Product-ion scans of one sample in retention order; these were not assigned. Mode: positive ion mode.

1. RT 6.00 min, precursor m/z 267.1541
{"x": [85.1068,145.0122,163.0279,163.0609,167.0674,175.0261,176.0693,177.0718,189.0462,193.0383,194.9218,194.9448,203.9150,207.0535,207.1834,217.0842,219.0576,220.0576,227.1960,227.2310,227.2625,237.0647,244.9272,245.0717,248.9492,263.0770,264.0802,267.1544],
 "height": [2,3,3,2,7,3,34,6,2,2,2,2,2,2,3,2,4,2,7,2,2,2,2,3,2,5,3,100]}

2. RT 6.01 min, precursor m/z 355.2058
{"x": [107.0687,163.0303,167.0634,175.0273,176.0676,189.0795,207.0560,211.0922,219.0541,220.0950,227.2015,228.2029,233.1048,245.0695,251.0758,255.1187,263.0807,264.1216,277.0977,283.2913,289.0966,307.1066,333.1218,333.1986,335.1848,351.1327,353.2657,355.2061],
 "height": [2,1,3,2,1,6,1,6,2,2,13,4,7,1,1,6,7,3,1,1,3,2,2,1,1,4,1,100]}

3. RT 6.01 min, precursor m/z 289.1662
{"x": [96.0938,132.0442,145.0521,154.0560,157.0133,168.0700,175.0244,181.0367,189.0428,189.0788,198.0816,207.0512,219.0521,223.8737,227.1996,228.1990,231.0517,237.0646,238.0633,239.0706,242.9033,248.9413,260.9044,263.0800,265.0860,281.0952,287.0800,289.1660],
 "height": [2,2,6,6,2,2,3,3,2,2,18,2,9,2,21,2,2,5,2,2,1,2,1,17,2,3,2,100]}

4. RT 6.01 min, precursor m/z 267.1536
{"x": [132.0437,140.0424,145.0479,149.0132,167.0659,175.0268,176.0689,189.0428,193.0376,201.0398,205.0417,207.0507,219.0524,223.9221,227.2042,230.9313,231.9348,237.0611,263.0839,267.1534],
 "height": [2,4,3,2,2,8,29,4,4,2,2,3,3,1,19,7,3,5,6,100]}

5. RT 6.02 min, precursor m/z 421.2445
{"x": [174.0714,207.0530,211.0972,227.2016,228.1999,233.0687,234.1023,239.0675,245.0678,255.1184,263.0765,277.1348,289.0934,299.1486,307.1059,308.1483,311.1828,321.1556,325.2586,367.8345,374.1758,374.6799,377.2393,389.2151,395.1568,396.6881,399.7440,421.2449],
 "height": [3,3,5,8,3,6,3,3,4,5,4,10,3,8,3,2,2,9,3,2,4,4,3,2,3,4,2,100]}

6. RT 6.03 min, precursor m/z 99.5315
{"x": [88.0238,88.5267,90.5253,97.0261,97.5268,99.5300],
 "height": [100,15,48,27,29,68]}

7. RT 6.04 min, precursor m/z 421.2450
{"x": [144.0624,167.0654,189.0394,189.0721,211.0944,212.1017,227.1990,233.0992,237.0580,263.0755,277.1320,282.8180,283.0952,295.8629,302.6787,310.3774,321.1550,331.8889,333.1840,356.3452,364.8465,374.1636,377.1880,381.1604,418.8548,419.1742,419.3452,421.2443],
 "height": [5,7,5,10,11,5,25,11,4,6,11,5,13,4,5,4,12,4,8,5,6,5,11,8,5,8,6,100]}

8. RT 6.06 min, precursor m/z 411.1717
{"x": [225.1518,227.1996,233.0668,235.1720,244.1269,252.9032,261.1760,263.0808,267.8600,269.0558,272.0834,279.0967,279.1899,294.8170,313.2109,314.2131,317.1812,331.2119,349.2275,351.1213,356.8585,381.8497,388.2121,390.8980,393.1640,400.0162,409.2146,411.1724],
 "height": [16,25,14,14,15,16,28,15,26,14,13,14,26,16,26,14,18,29,26,13,13,24,32,22,36,15,23,100]}

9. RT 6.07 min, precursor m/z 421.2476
{"x": [104.0736,145.0525,188.9926,197.1972,210.0155,225.0479,227.2008,245.1390,255.1156,263.8757,268.3036,269.0195,277.1148,277.1365,325.0771,336.9105,363.1928,374.1707,376.4301,381.8646,386.8902,393.2094,399.9051,400.1611,401.1679,401.8560,419.3099,421.2513],
 "height": [45,54,40,49,32,36,100,55,77,58,32,48,32,35,32,35,40,48,50,33,52,32,38,32,32,38,38,71]}

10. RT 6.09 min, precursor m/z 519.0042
{"x": [147.0399,184.0766,208.0894,230.1473,248.9201,287.0953,308.0871,321.9219,339.2823,344.8204,395.4767,400.1838,435.4909,435.8430,456.3322,456.3795,461.9882,476.9770,489.2519,491.8149,498.4981,502.8033,507.5005,515.8091,516.4135,516.5134,517.2843,517.3329],
 "height": [21,18,26,29,21,24,19,31,23,22,36,22,19,18,21,21,21,30,22,19,54,20,100,21,37,30,23,82]}

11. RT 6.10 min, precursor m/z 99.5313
{"x": [79.0177,87.8887,88.0253,97.0296],
 "height": [26,26,100,54]}

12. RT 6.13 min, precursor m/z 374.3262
{"x": [189.0426,209.9570,240.2301,241.2358,242.2368,295.8250,299.2765,314.9072,316.2760,320.8611,346.1881,374.3282],
 "height": [5,6,100,24,6,5,6,6,6,4,4,31]}

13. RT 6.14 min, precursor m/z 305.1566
{"x": [181.0740,203.9509,212.2425,248.9306,273.2591,286.9473,305.1561],
 "height": [10,10,4,5,2,9,100]}

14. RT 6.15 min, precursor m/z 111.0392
{"x": [79.0163,88.0237,89.9390,97.0274],
 "height": [100,72,40,94]}

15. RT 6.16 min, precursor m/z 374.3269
{"x": [151.1142,240.2319,241.2326,251.8579,284.8585,294.8302,316.8479,326.9172,331.0782,336.8762,355.0413,374.3244],
 "height": [5,100,15,5,6,6,5,4,4,6,11,13]}

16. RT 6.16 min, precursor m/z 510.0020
{"x": [176.9896,187.0253,190.9453,218.0993,227.1735,229.9134,269.3145,299.8986,350.9602,369.7076,372.7812,375.9897,376.8613,413.2925,446.8619,450.2736,454.0048,460.4965,478.7966,488.3179,496.7719,498.2579,498.4909,498.5883,498.9929,507.4950,507.8184,507.9431],
 "height": [28,29,28,26,29,34,31,39,24,25,26,32,25,26,35,29,38,26,39,30,38,32,100,46,25,85,43,29]}

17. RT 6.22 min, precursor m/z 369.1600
{"x": [127.1165,136.9222,166.9318,172.9398,190.9506,193.9472,208.9618,218.9357,219.1905,233.0742,235.8623,239.9337,262.7618,271.9813,281.9272,293.8635,299.1650,304.2372,322.3118,323.3078,323.3840,349.2058,351.3621,352.3733,352.8914,358.2028,367.3763,369.1614],
 "height": [16,32,14,22,24,18,16,15,16,24,19,13,18,18,13,12,17,27,13,13,16,16,12,14,12,14,15,100]}

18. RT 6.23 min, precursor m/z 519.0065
{"x": [121.1000,133.0849,166.0724,166.0895,181.0345,189.0453,195.0383,207.0595,226.9150,251.0817,255.2279,281.0956,284.1405,309.1935,330.1613,368.9822,403.2465,424.2410,447.2286,451.5088,460.8294,498.4933,499.2372,507.5037,509.0116,516.3205,516.8049,517.3652],
 "height": [30,67,22,22,26,24,29,28,27,26,25,29,25,33,23,25,31,36,58,29,34,98,24,100,33,53,24,37]}

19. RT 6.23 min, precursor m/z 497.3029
{"x": [107.0730,121.0648,133.0865,147.1141,177.1081,196.0932,197.8014,235.1508,277.0858,320.9135,339.2831,344.8305,351.3662,352.3261,362.3870,364.7986,379.1729,396.2094,404.4930,426.0595,429.3519,430.8629,451.5013,460.3851,477.3267,481.0198,495.3025,497.3060],
 "height": [26,29,30,23,24,35,29,24,26,34,26,37,27,29,24,30,28,35,39,32,28,29,30,24,24,25,28,100]}

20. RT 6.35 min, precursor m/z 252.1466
{"x": [113.1012,170.9306,176.9004,185.9046,186.1128,207.1014,208.0816,214.9139,216.8912,221.9322,222.0198,223.0397,232.9317,234.9427,235.1793,239.9269],
 "height": [33,23,29,73,10,9,42,39,14,37,42,49,51,100,36,5]}

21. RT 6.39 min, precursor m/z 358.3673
{"x": [124.1191,189.1305,205.1911,243.2635,258.1686,260.9412,261.9051,262.9258,271.9179,272.8708,279.1081,296.8673,297.2430,299.2005,311.8753,313.2427,326.3200,328.8940,329.8910,331.2143,333.3211,338.1771,340.3453,341.2337,346.1888,355.9037,356.3629,358.3669],
 "height": [5,5,5,3,4,6,2,7,11,1,4,3,3,4,5,3,3,4,5,4,2,4,5,5,1,7,4,100]}

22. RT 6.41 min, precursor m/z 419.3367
{"x": [109.1000,110.0983,135.1153,137.1368,149.1320,161.1325,177.1684,189.1655,227.1953,228.1206,283.1783,284.2666,296.8383,299.2733,301.9158,303.2357,320.8839,338.8848,339.2191,339.9044,346.8134,359.3058,360.3156,395.3518,407.7310,409.3675,417.2744,417.3733],
 "height": [33,29,20,29,22,19,23,19,18,18,20,28,33,81,22,18,23,22,22,23,27,100,20,20,29,25,25,19]}

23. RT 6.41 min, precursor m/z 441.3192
{"x": [168.0603,172.9472,193.0833,214.1410,219.1694,236.1506,241.0788,255.0689,277.0891,319.8987,321.0701,336.6666,340.3213,350.9398,351.1172,358.7891,381.2875,382.3181,385.3150,394.8521,395.9866,396.2154,404.3695,406.6756,429.0590,437.2424,438.7606,441.3170],
 "height": [4,5,4,4,5,6,4,4,4,5,4,5,4,2,6,1,13,6,2,5,3,3,5,1,4,3,2,100]}

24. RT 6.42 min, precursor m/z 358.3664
{"x": [81.0728,97.0657,100.0267,187.1489,194.9038,206.8845,255.1038,260.9087,261.1148,264.9090,271.1682,271.9232,274.8881,276.3331,276.8511,299.2534,304.1791,308.8000,316.3176,319.9934,323.2230,338.9100,340.3489,346.8885,348.9064,356.2845,356.6850,358.3653],
 "height": [7,8,7,5,7,8,5,5,5,5,12,21,5,5,7,5,5,5,4,4,6,5,4,6,6,5,5,100]}

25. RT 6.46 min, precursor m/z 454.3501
{"x": [203.0876,223.0729,233.0812,245.0767,245.9874,252.9550,276.8543,280.9309,281.9301,307.8378,310.3030,344.8401,351.3522,359.8631,380.3425,386.2912,386.8946,387.3302,393.1989,398.8677,406.2728,421.3500,429.8433,434.2194,434.9834,443.7713,452.3675,454.3503],
 "height": [3,3,5,2,3,3,4,6,3,3,2,3,3,3,5,4,3,2,1,3,2,1,2,2,2,2,2,100]}

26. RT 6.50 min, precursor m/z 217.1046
{"x": [200.9220,217.1044],
 "height": [12,100]}

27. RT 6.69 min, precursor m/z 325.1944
{"x": [175.0244,176.0672,179.1773,186.1394,189.0423,189.0803,201.9219,227.8880,233.0724,245.9050,251.0650,254.8710,255.2293,260.9159,263.0932,269.9119,270.9142,277.0932,281.0899,283.0802,290.8882,307.1054,308.1048,308.9055,325.1949],
 "height": [8,8,6,10,13,9,5,9,11,12,3,9,20,13,7,9,4,11,8,6,6,13,5,15,100]}

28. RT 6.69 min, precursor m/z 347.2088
{"x": [109.1014,152.0577,207.0502,215.8873,217.0774,219.0659,233.0703,242.1084,255.2274,263.0762,270.9217,272.1614,275.8554,278.9198,294.3615,303.1909,306.9112,307.8727,311.1110,311.2706,315.9118,327.2720,331.3029,332.8452,336.8947,338.8935,345.1848,347.2058],
 "height": [7,9,7,10,7,9,9,8,13,14,9,6,8,7,7,19,6,7,8,7,11,9,9,9,10,7,13,100]}

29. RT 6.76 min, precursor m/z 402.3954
{"x": [102.0919,117.0230,129.0219,150.1127,217.0337,244.9325,245.0925,259.1285,259.1559,268.2690,273.0943,285.1541,325.3101,326.3347,329.1570,335.1606,335.2105,340.3545,341.3597,344.3454,361.0870,367.3764,384.2355,384.3539,385.4052,395.2140,400.3121,402.3930],
 "height": [5,7,8,10,5,12,8,5,18,15,11,6,8,5,11,5,5,26,5,6,4,5,5,7,5,6,4,100]}

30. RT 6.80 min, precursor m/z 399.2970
{"x": [155.1086,213.0451,232.9487,268.2623,271.2467,283.2617,285.1017,292.7908,299.9019,310.8479,310.9112,315.1645,333.8520,339.2643,340.2702,340.3609,349.4250,357.3193,360.3085,369.0628,376.7118,379.3557,379.9449,380.2631,387.1636,390.3647,397.2159,399.3029],
 "height": [6,5,7,29,6,9,4,6,7,5,5,4,6,100,36,12,4,5,6,5,6,6,5,4,4,7,5,35]}

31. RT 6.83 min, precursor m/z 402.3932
{"x": [130.1199,149.1354,151.0715,268.2303,268.2623,269.2626,283.2574,308.3288,311.3027,317.2141,326.3043,326.3388,338.8777,340.3607,341.2786,341.3524,342.3626,354.3670,384.3747,393.9767,402.3940],
 "height": [4,3,4,4,61,15,5,4,3,3,3,6,4,21,4,5,3,3,4,4,100]}

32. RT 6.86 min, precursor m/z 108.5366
{"x": [87.9776,88.0229,89.9581,89.9717,97.0317,98.0169,100.0298],
 "height": [58,100,59,60,47,58,93]}

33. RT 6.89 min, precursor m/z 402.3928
{"x": [218.9152,268.1282,268.2654,269.2798,270.2709,285.2665,303.2813,311.2870,325.2691,327.3379,335.1861,336.8643,340.3562,347.0327,350.0386,353.1048,355.2775,357.1807,363.3015,384.3894,384.8983,385.8583,386.3116,399.3059,399.9685,400.3108,400.3842,402.3932],
 "height": [5,6,15,3,3,3,2,4,8,4,5,3,37,4,4,4,2,6,3,4,3,4,4,6,4,8,7,100]}

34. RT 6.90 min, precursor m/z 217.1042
{"x": [109.1061,131.0036,146.0727,149.0148,162.1316,167.0182,179.9308,182.1105,183.1833,193.1577,198.0965,206.1251,215.1334,217.1017],
 "height": [13,14,11,10,10,10,21,12,14,12,11,10,12,100]}

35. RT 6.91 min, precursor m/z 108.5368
{"x": [79.0180,88.0270,89.9673,92.9425,100.0316,100.9684],
 "height": [93,100,49,64,86,26]}

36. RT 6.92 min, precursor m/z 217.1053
{"x": [130.9990,176.9736,177.0225,206.1236,217.1069],
 "height": [7,7,3,12,100]}

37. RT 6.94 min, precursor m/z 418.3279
{"x": [147.1526,153.0517,266.8879,277.1231,283.2529,307.1022,323.8426,330.8962,337.1265,337.8448,338.8919,340.9090,348.2957,351.3424,353.2662,354.8544,359.8754,370.8961,381.8463,391.8522,393.0130,394.1313,398.2468,399.8568,413.8730,416.1871,418.3292],
 "height": [10,14,8,13,9,10,9,15,6,10,13,12,6,12,5,8,8,5,9,12,5,2,13,19,9,8,100]}

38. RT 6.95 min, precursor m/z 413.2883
{"x": [176.0279,189.1709,233.0634,264.0560,279.1320,304.1153,308.8989,314.8417,320.2008,365.1476,369.8801,371.2610,374.0181,382.8532,387.9024,394.0503,394.8663,410.8571,413.2891],
 "height": [1,2,5,6,4,3,6,7,5,5,2,3,4,5,5,4,5,3,100]}

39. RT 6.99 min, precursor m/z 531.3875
{"x": [89.0607,95.0879,96.0916,101.0582,113.0565,177.1133,179.1867,207.0545,221.1414,237.0623,277.1028,306.1552,311.2913,312.2932,391.1597,391.9761,397.2113,477.3358,485.9451,488.8142,501.3221,506.8118,507.4953,516.4936,526.2826,529.3261,529.3682,531.3853],
 "height": [13,9,6,6,7,7,7,9,12,7,6,7,15,6,7,7,8,6,7,6,7,8,7,10,6,12,13,100]}

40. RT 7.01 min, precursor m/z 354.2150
{"x": [95.0826,107.0807,123.1161,160.0519,182.0750,273.2287,283.2284,283.2569,293.0861,300.1870,307.1828,308.8984,323.6934,325.1742,328.9052,354.2111],
 "height": [18,17,12,36,33,5,12,8,8,30,11,32,19,4,13,100]}

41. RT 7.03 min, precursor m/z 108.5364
{"x": [88.0234,90.5260,97.5310,98.3317,98.5119,99.5323],
 "height": [100,30,35,5,30,57]}

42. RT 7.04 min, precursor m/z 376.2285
{"x": [182.0654,189.0404,226.0620,233.2261,233.8546,277.0987,283.2642,292.9052,293.1861,294.9703,296.8775,300.9196,320.8837,331.7676,341.1494,350.8601,353.8776,371.7981,373.9676],
 "height": [44,62,66,60,65,58,90,50,43,51,100,55,64,89,58,56,44,52,9]}

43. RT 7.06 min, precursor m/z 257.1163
{"x": [153.1284,187.0581,189.0090,192.0340,215.0580,221.0170,223.0953,227.0107,235.1502,244.0336,244.0783,245.8613,248.0728,248.9332],
 "height": [84,100,55,68,68,70,65,76,83,71,69,14,24,84]}

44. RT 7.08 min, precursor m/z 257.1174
{"x": [102.0900,183.0990,200.0383,203.0278,209.0353,210.1230,211.1461,221.0598,226.0267,236.0573,237.1003,238.0043,238.9609,239.1516,241.0038,244.0843,254.0693],
 "height": [44,61,46,53,35,56,41,23,17,42,100,28,42,52,55,40,25]}

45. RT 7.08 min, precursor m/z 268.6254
{"x": [157.1268,171.1177,178.0387,187.0420,189.0104,197.0126,202.0520,220.0596,220.7969,225.0274,228.0141,229.0796,232.0085,233.2735,235.2904,236.0606,237.0407,237.1014,237.1285,238.1638,239.1249,239.9340,248.9399,249.2238,250.0171,250.9467,256.0811,257.1110],
 "height": [47,95,72,74,60,100,61,23,29,78,58,60,65,18,55,75,15,76,51,72,17,85,50,29,38,58,85,96]}

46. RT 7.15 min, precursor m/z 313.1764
{"x": [129.0933,161.0621,173.0260,212.9201,213.0800,227.1810,241.1142,257.8826,264.0860,267.2310,272.8998,274.8991,291.9185,294.9284,310.6952,311.1894,313.1764],
 "height": [6,7,6,4,4,4,7,4,2,5,3,6,6,3,2,13,100]}

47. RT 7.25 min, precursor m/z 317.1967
{"x": [108.0343,145.0130,154.0560,167.0627,175.0308,176.0751,189.0362,191.0723,198.0838,219.0489,233.0650,241.9389,248.9531,252.9304,263.0788,264.0907,266.0925,281.0960,283.2679,284.2676,289.0883,297.8988,298.1486,303.0741,307.1213,308.1097,315.1766,317.1960],
 "height": [11,7,10,30,9,16,11,14,70,9,12,11,13,8,44,30,10,8,70,7,11,12,8,7,28,7,14,100]}

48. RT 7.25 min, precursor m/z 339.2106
{"x": [145.0513,176.0700,181.0344,187.0279,189.0436,189.0805,209.0550,211.0937,219.0608,220.0981,237.0633,237.1494,263.0818,264.0800,277.0981,281.0771,283.2605,284.2696,286.1854,289.0905,307.1081,313.9043,317.6999,333.1188,337.3872,339.2125],
 "height": [7,6,2,5,4,9,6,15,7,7,6,2,21,4,5,5,47,5,3,7,6,5,7,6,5,100]}

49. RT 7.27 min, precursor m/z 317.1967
{"x": [134.0129,145.0234,145.0479,159.1188,167.0644,189.0408,198.0831,201.0420,211.0479,215.0600,215.1216,219.0520,220.0556,221.0317,248.0926,248.1206,250.8084,263.0868,282.1759,283.2616,284.2692,296.8943,302.8923,307.1057,308.1028,311.0961,315.1723,317.1995],
 "height": [7,5,7,3,6,4,34,7,3,4,5,8,6,5,7,8,5,10,5,49,5,8,7,22,5,5,6,100]}

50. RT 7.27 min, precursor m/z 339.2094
{"x": [93.0714,132.0436,137.1322,167.0659,171.0337,176.0672,182.0380,188.9263,189.0810,193.0432,207.0578,211.0885,220.0964,233.0683,245.0672,251.0752,283.2587,284.2634,289.1032,307.1017,319.1939,321.2780,333.1229,337.2026,339.2099],
 "height": [5,5,2,9,3,5,3,3,3,1,3,3,13,3,3,6,25,6,4,8,5,2,6,6,100]}

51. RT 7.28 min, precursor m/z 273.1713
{"x": [132.0424,152.0618,154.0573,163.0262,167.0301,181.0352,187.0284,193.0379,207.0545,219.0567,237.0624,251.1712,252.1533,259.7870,260.1868,263.0818,269.9180,273.1735],
 "height": [14,6,47,4,6,4,3,5,11,3,5,6,6,5,2,19,7,100]}

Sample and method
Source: Homo sapiens
Instrument: maXis
Preparation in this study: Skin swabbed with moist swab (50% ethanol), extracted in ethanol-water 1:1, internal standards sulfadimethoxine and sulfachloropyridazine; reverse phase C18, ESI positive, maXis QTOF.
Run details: clinical group: healthy; extract: ethanol-water 1:1; method: C18 reverse phase, ESI positive, maXis; material: facial skin swab
Project: Shiseido skin samples
Keywords: skin, beauty products
